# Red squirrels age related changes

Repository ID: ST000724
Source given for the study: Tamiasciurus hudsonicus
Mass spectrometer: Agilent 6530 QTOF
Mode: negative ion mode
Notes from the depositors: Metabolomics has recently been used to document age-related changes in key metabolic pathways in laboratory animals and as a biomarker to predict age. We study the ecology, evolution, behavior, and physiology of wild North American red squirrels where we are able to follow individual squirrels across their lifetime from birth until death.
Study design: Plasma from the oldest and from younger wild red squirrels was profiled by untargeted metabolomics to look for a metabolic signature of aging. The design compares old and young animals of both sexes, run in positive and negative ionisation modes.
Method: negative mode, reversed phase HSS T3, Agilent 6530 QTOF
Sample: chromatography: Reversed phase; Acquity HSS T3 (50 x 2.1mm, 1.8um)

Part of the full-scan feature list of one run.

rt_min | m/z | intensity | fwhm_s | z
5.44 | 222.015 | 1.6e3 | 7 | -
5.45 | 194.996 | 9.4e3 | 6 | 1
5.45 | 262.910 | 3.9e3 | 6 | -
5.45 | 264.906 | 2.4e3 | 6 | -
5.45 | 359.035 | 2.1e3 | 4 | -
5.45 | 263.901 | 1.7e3 | 9 | -
5.45 | 256.965 | 1.6e3 | 5 | -
5.46 | 297.064 | 8.0e3 | 5 | 1
5.46 | 266.996 | 3.2e3 | 6 | 1
5.49 | 347.034 | 3.7e3 | 3 | 1
5.53 | 160.842 | 1.0e4 | 16 | -
5.53 | 255.822 | 7.7e3 | 6 | 1
5.53 | 244.966 | 5.9e3 | 17 | 1
5.53 | 259.816 | 2.9e3 | 5 | -
5.53 | 189.126 | 1.9e3 | 6 | -
5.54 | 197.807 | 6.3e3 | 4 | -
5.54 | 195.811 | 5.3e3 | 4 | -
5.54 | 199.805 | 2.9e3 | 4 | -
5.54 | 607.000 | 2.1e3 | 4 | -
5.54 | 464.991 | 1.9e3 | 5 | -
5.55 | 316.964 | 2.6e3 | 10 | -
5.55 | 322.982 | 2.4e3 | 12 | -
5.55 | 458.972 | 1.4e3 | 4 | -
5.56 | 246.963 | 2.6e3 | 13 | -
5.57 | 162.839 | 9.4e3 | 15 | -
5.57 | 164.836 | 3.4e3 | 13 | -
5.59 | 205.839 | 2.5e3 | 33 | -
5.65 | 131.071 | 8.1e3 | 7 | -
5.65 | 826.455 | 6.7e3 | 4 | 1
5.65 | 623.316 | 1.4e3 | 5 | 1
5.66 | 199.058 | 1.7e3 | 6 | -
5.76 | 943.560 | 2.1e3 | 4 | 1
5.80 | 894.444 | 7.1e3 | 4 | 1
5.80 | 151.040 | 1.6e3 | 6 | -
5.83 | 670.385 | 1.5e3 | 6 | 1
5.83 | 670.391 | 1.7e3 | 4 | 1
5.84 | 159.066 | 1.4e3 | 10 | -
5.94 | 913.402 | 1.8e3 | 4 | 2
5.96 | 558.730 | 8.1e3 | 5 | 2
5.96 | 569.721 | 2.1e3 | 4 | 2
5.98 | 642.325 | 1.6e3 | 7 | 2
5.98 | 375.130 | 1.4e3 | 6 | -
5.99 | 599.316 | 2.6e3 | 4 | 1
5.99 | 642.318 | 1.5e3 | 4 | 2
5.99 | 197.023 | 1.5e3 | 11 | -
6.01 | 207.837 | 2.0e3 | 45 | -
6.04 | 151.039 | 1.6e3 | 10 | -
6.10 | 747.883 | 6.6e3 | 4 | 2
6.10 | 765.871 | 2.0e3 | 4 | 2
6.11 | 241.119 | 4.3e3 | 6 | 1
6.11 | 245.049 | 3.0e3 | 7 | -
6.15 | 669.299 | 1.4e3 | 5 | 1
6.16 | 753.394 | 5.1e3 | 8 | 1
6.20 | 242.944 | 1.5e3 | 51 | -
6.23 | 470.260 | 1.8e3 | 5 | 1
6.23 | 217.019 | 1.6e3 | 6 | -
6.23 | 748.821 | 1.4e3 | 5 | 2
6.28 | 182.989 | 1.4e3 | 13 | -
6.28 | 557.292 | 1.9e3 | 5 | 1
6.29 | 215.004 | 5.9e3 | 8 | 1
6.29 | 199.058 | 1.9e3 | 6 | -
6.30 | 261.124 | 1.5e3 | 5 | -
6.34 | 194.046 | 6.8e3 | 7 | 1
6.34 | 827.369 | 5.4e3 | 5 | 1
6.35 | 849.350 | 1.6e3 | 4 | 1
6.39 | 241.119 | 2.5e3 | 6 | -
6.44 | 430.984 | 1.5e3 | 4 | -
6.45 | 432.980 | 1.7e3 | 4 | -
6.48 | 576.277 | 5.1e3 | 4 | 1
6.48 | 566.248 | 4.7e3 | 4 | 1
6.49 | 397.106 | 5.0e3 | 5 | 1
6.49 | 429.118 | 1.8e3 | 7 | 1
6.53 | 131.071 | 1.0e4 | 7 | -
6.59 | 835.354 | 1.9e3 | 4 | 2
6.65 | 937.410 | 3.7e3 | 4 | 2
6.66 | 734.345 | 3.6e3 | 4 | 1
6.66 | 724.316 | 3.6e3 | 4 | 1
6.67 | 688.335 | 1.9e3 | 4 | 1
6.68 | 670.355 | 2.1e3 | 4 | 1
6.69 | 755.385 | 4.6e3 | 7 | 1
6.72 | 762.320 | 4.1e3 | 4 | 1
6.72 | 403.093 | 1.8e3 | 7 | 1
6.73 | 413.123 | 3.5e3 | 7 | 1
6.73 | 471.008 | 1.7e3 | 6 | 1
6.73 | 239.144 | 1.5e3 | 6 | -
6.73 | 283.133 | 4.9e3 | 7 | 1
6.74 | 381.111 | 4.5e3 | 7 | 1
6.77 | 311.160 | 2.1e3 | 5 | -
6.77 | 279.147 | 2.0e3 | 5 | 1
6.77 | 301.129 | 1.5e3 | 4 | -
6.78 | 283.081 | 3.0e3 | 3 | -
6.80 | 241.118 | 4.7e3 | 7 | 1
6.83 | 283.083 | 3.5e3 | 4 | -
6.85 | 463.182 | 1.4e3 | 5 | 1
6.86 | 131.071 | 2.0e3 | 10 | -
6.86 | 730.390 | 1.8e3 | 5 | 1
6.87 | 729.390 | 5.6e3 | 5 | 1
6.87 | 215.032 | 1.4e3 | 28 | -
6.88 | 794.356 | 2.6e3 | 5 | 2
6.96 | 102.957 | 1.6e3 | 63 | -
6.96 | 172.097 | 1.4e3 | 6 | -
6.98 | 174.055 | 1.7e3 | 8 | -
7.06 | 207.836 | 1.6e3 | 49 | -
7.07 | 207.010 | 1.4e3 | 3 | -
7.10 | 383.229 | 2.7e3 | 5 | 1
7.12 | 526.778 | 2.0e3 | 5 | 2
7.17 | 376.151 | 2.6e3 | 6 | 1
7.18 | 243.133 | 2.3e3 | 6 | -
7.19 | 696.835 | 1.6e3 | 4 | -
7.28 | 232.995 | 6.9e3 | 6 | 1
7.28 | 748.376 | 3.7e3 | 4 | 2
7.28 | 778.336 | 1.5e3 | 4 | 2
7.28 | 766.365 | 1.8e3 | 4 | 2
7.33 | 172.097 | 2.5e3 | 5 | -
7.36 | 941.929 | 1.9e3 | 4 | 2
7.38 | 217.018 | 6.7e3 | 7 | 1
7.46 | 760.353 | 1.5e3 | 5 | 2
7.49 | 242.995 | 2.4e3 | 9 | -
7.50 | 363.131 | 1.7e3 | 3 | -
7.53 | 280.994 | 2.1e3 | 3 | 1
7.54 | 585.249 | 8.9e3 | 4 | 2
7.54 | 413.122 | 5.9e3 | 5 | 1
7.54 | 603.235 | 3.1e3 | 4 | 2
7.54 | 403.093 | 2.8e3 | 5 | 1
7.54 | 195.066 | 1.5e3 | 6 | -
7.54 | 444.246 | 1.9e3 | 5 | 1
7.54 | 262.025 | 1.5e3 | 7 | -
7.56 | 272.054 | 2.8e3 | 7 | -
7.63 | 233.020 | 1.4e3 | 9 | -
7.64 | 151.039 | 3.6e3 | 7 | 1
7.64 | 222.991 | 1.9e3 | 7 | -
7.64 | 250.010 | 1.5e3 | 7 | -
7.65 | 165.032 | 7.4e3 | 8 | 1
7.69 | 275.104 | 4.9e3 | 6 | -
7.70 | 229.017 | 3.7e3 | 6 | -
7.77 | 207.837 | 1.7e3 | 21 | -
7.78 | 140.986 | 3.3e3 | 223 | -
7.79 | 134.865 | 1.9e3 | 126 | -
7.79 | 144.045 | 3.0e3 | 5 | -
7.80 | 145.043 | 8.3e3 | 6 | 1
7.81 | 181.016 | 1.6e3 | 6 | -
7.84 | 583.274 | 5.0e3 | 5 | 1
7.86 | 666.357 | 2.8e3 | 5 | 1
7.86 | 206.082 | 2.1e3 | 5 | -
7.89 | 485.251 | 2.2e3 | 4 | 1
7.93 | 174.956 | 6.1e3 | 186 | -
7.93 | 767.897 | 1.9e3 | 4 | 2
7.94 | 836.387 | 1.5e3 | 5 | 2
7.94 | 217.020 | 1.7e3 | 11 | -
8.01 | 898.466 | 1.7e3 | 5 | 1
8.07 | 196.025 | 3.9e3 | 7 | -
8.09 | 277.155 | 8.4e3 | 4 | 1
8.09 | 345.151 | 2.7e3 | 6 | 1
8.09 | 245.093 | 1.8e3 | 5 | -
8.11 | 179.040 | 1.5e3 | 6 | -
8.14 | 164.928 | 1.9e3 | 160 | -
8.14 | 180.973 | 1.9e3 | 165 | -
8.15 | 207.837 | 1.7e3 | 28 | -
8.15 | 227.000 | 1.4e3 | 8 | -
8.18 | 335.023 | 2.1e3 | 6 | -
8.19 | 255.822 | 2.0e3 | 28 | -
8.24 | 518.334 | 2.2e3 | 4 | 1
8.24 | 178.977 | 2.7e3 | 165 | -
8.24 | 256.955 | 2.0e3 | 6 | -
8.24 | 255.134 | 2.0e3 | 5 | -
8.24 | 228.961 | 1.5e3 | 6 | -
8.24 | 242.946 | 1.4e3 | 27 | -
8.31 | 131.071 | 1.5e3 | 5 | -
8.34 | 815.380 | 3.3e3 | 4 | 1
8.34 | 201.022 | 7.5e3 | 7 | 1
8.35 | 245.048 | 2.5e3 | 5 | -
8.35 | 196.981 | 1.6e3 | 12 | -
8.36 | 222.001 | 3.0e3 | 13 | -
8.37 | 261.889 | 1.7e3 | 8 | -
8.39 | 201.111 | 1.7e3 | 5 | -
8.39 | 194.983 | 4.1e3 | 12 | -
8.40 | 205.011 | 3.8e3 | 12 | -
8.43 | 547.774 | 9.9e3 | 5 | 2
8.44 | 173.081 | 6.5e3 | 5 | 1
8.44 | 565.763 | 3.3e3 | 5 | 2
8.46 | 962.507 | 2.3e3 | 5 | 1
8.47 | 178.983 | 3.1e3 | 7 | -
8.47 | 250.987 | 1.5e3 | 7 | -
8.49 | 121.029 | 7.6e3 | 7 | 1
8.49 | 229.017 | 1.5e3 | 9 | -
8.49 | 189.016 | 4.4e3 | 6 | 1
8.51 | 180.977 | 1.7e3 | 4 | -
8.55 | 171.066 | 1.7e3 | 8 | -
8.57 | 174.056 | 6.4e3 | 4 | -
8.58 | 130.067 | 2.5e3 | 5 | -
8.58 | 175.058 | 1.7e3 | 4 | -
8.58 | 242.044 | 1.5e3 | 4 | -
8.59 | 471.073 | 2.3e3 | 2 | -
8.60 | 481.108 | 4.3e3 | 4 | -
8.61 | 414.125 | 8.7e3 | 10 | -
8.61 | 475.092 | 4.4e3 | 10 | -
8.61 | 491.062 | 1.4e3 | 9 | -
8.62 | 441.122 | 1.7e3 | 10 | 1
8.63 | 509.972 | 4.0e3 | 6 | 1
8.63 | 775.226 | 3.2e3 | 8 | 1
